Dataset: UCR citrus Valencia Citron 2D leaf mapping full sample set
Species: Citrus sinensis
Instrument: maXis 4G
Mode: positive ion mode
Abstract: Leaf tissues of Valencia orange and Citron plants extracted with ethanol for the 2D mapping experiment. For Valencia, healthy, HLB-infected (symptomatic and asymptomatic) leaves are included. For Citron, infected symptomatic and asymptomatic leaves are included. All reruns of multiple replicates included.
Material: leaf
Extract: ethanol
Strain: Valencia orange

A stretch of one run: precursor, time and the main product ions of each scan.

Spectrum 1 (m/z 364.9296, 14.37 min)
|m/z|intensité|
|---|---|
|364.930|100|
|363.136|6|
|357.143|8|
|310.022|3|
|280.777|5|
|280.085|6|
|277.916|7|
|226.949|6|
|218.934|5|
|162.012|6|
|109.966|4|
|90.977|13|
|80.946|6|

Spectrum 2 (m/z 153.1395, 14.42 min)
|m/z|intensité|
|---|---|
|153.142|80|
|148.959|4|
|146.977|13|
|144.982|45|
|135.978|4|
|133.961|33|
|131.961|34|
|124.960|7|
|123.964|46|
|121.966|100|
|113.937|5|
|110.070|4|
|103.953|16|

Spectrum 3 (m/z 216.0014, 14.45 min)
|m/z|intensité|
|---|---|
|216.004|25|
|203.004|7|
|193.003|28|
|181.986|7|
|174.102|6|
|174.064|7|
|173.989|100|
|171.959|7|
|130.982|9|
|90.976|8|
|87.975|43|
|80.948|20|

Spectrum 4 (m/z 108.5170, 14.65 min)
|m/z|intensité|
|---|---|
|106.012|5|
|98.951|12|
|98.045|9|
|98.013|100|
|96.008|24|
|95.933|11|
|90.955|10|
|87.001|39|
|86.003|11|
|80.933|9|
|78.000|15|

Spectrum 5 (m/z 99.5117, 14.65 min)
|m/z|intensité|
|---|---|
|98.004|36|
|97.008|100|
|96.007|6|
|92.947|6|
|90.944|10|
|88.004|41|
|87.003|51|
|78.998|8|
|77.995|8|

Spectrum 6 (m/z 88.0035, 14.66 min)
|m/z|intensité|
|---|---|
|88.003|100|
|86.008|89|
|78.000|66|

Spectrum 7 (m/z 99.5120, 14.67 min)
|m/z|intensité|
|---|---|
|98.008|25|
|97.073|4|
|97.010|100|
|96.010|22|
|93.999|5|
|90.000|4|
|89.002|11|
|88.005|28|
|87.004|17|
|78.999|2|

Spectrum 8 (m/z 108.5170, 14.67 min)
|m/z|intensité|
|---|---|
|98.943|19|
|98.014|79|
|96.011|29|
|95.031|11|
|87.003|100|
|86.004|10|
|80.937|13|

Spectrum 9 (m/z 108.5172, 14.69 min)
|m/z|intensité|
|---|---|
|105.012|7|
|100.013|4|
|99.947|9|
|98.943|9|
|98.011|29|
|97.011|5|
|96.009|45|
|87.004|100|
|86.007|27|
|82.999|5|
|80.937|3|
|77.998|9|

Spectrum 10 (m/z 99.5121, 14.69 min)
|m/z|intensité|
|---|---|
|98.008|56|
|97.096|19|
|97.009|65|
|96.010|24|
|90.948|8|
|89.003|32|
|88.004|55|
|87.004|100|
|78.999|46|
|78.000|11|

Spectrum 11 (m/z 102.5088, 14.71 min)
|m/z|intensité|
|---|---|
|100.032|9|
|100.006|17|
|99.005|13|
|97.028|13|
|91.997|5|
|90.999|34|
|89.930|3|
|88.022|100|
|86.992|7|
|79.018|61|

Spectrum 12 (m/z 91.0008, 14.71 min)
|m/z|intensité|
|---|---|
|88.999|32|
|88.002|100|
|87.002|67|
|85.020|21|
|79.994|21|
|79.018|43|
|78.002|11|
